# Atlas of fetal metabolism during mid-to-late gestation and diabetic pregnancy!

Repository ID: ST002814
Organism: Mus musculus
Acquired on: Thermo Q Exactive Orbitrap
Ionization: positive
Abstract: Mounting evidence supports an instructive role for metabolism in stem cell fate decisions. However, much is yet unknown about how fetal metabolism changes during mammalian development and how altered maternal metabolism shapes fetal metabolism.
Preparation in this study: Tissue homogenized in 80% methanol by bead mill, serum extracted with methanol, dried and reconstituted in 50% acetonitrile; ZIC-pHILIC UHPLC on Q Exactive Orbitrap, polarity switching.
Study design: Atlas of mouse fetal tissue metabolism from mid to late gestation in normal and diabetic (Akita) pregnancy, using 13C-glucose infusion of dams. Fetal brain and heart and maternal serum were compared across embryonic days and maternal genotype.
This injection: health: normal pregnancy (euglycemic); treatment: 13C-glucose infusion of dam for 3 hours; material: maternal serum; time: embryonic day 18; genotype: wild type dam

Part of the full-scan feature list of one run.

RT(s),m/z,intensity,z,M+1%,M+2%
1570,214.2157,4.8e3,-,-,-
1570,257.2207,4.7e3,-,-,-
1570,230.1168,3.3e3,-,-,-
1574,213.1949,5.5e3,-,-,-
1574,174.1845,5.2e3,-,-,-
1574,306.2983,4.2e3,-,-,-
1574,225.1835,3.8e3,-,-,-
1574,193.1426,3.6e3,-,-,-
1574,150.0756,3.6e3,-,-,-
1574,139.0749,3.6e3,-,-,-
1577,212.1738,3.5e4,-,-,-
1577,208.1618,3.5e3,-,-,-
1581,198.0963,4.4e3,-,-,-
1581,280.1529,3.7e3,-,-,-
1585,158.1897,2.9e4,-,-,-
1585,200.2364,6.1e3,-,-,-
1585,171.1040,5.6e3,-,-,-
1585,242.1739,4.3e3,-,-,-
1585,140.0700,4.0e3,-,-,-
1585,224.1999,3.3e3,-,-,-
1588,186.2209,3.3e4,-,-,-
1588,239.0981,4.3e3,-,-,-
1588,192.1588,3.6e3,-,-,-
1591,212.0740,9.3e3,-,-,-
1591,122.0962,4.4e3,-,-,-
1591,468.3868,4.1e3,-,-,-
1595,138.0544,4.1e3,-,-,-
1598,194.1535,4.6e3,-,-,-
1602,220.1766,4.9e3,-,-,-
1602,187.2241,4.7e3,-,-,-
1602,238.1985,4.2e3,-,-,-
1602,229.1257,3.9e3,-,-,-
1605,212.0100,2.4e4,-,-,-
1605,171.1369,2.3e4,-,-,-
1609,171.1057,6.0e3,-,-,-
1609,265.1649,4.3e3,-,-,-
1609,241.1436,4.1e3,-,-,-
1609,239.1792,4.0e3,-,-,-
1609,324.1423,3.8e3,-,-,-
1609,152.0700,3.4e3,-,-,-
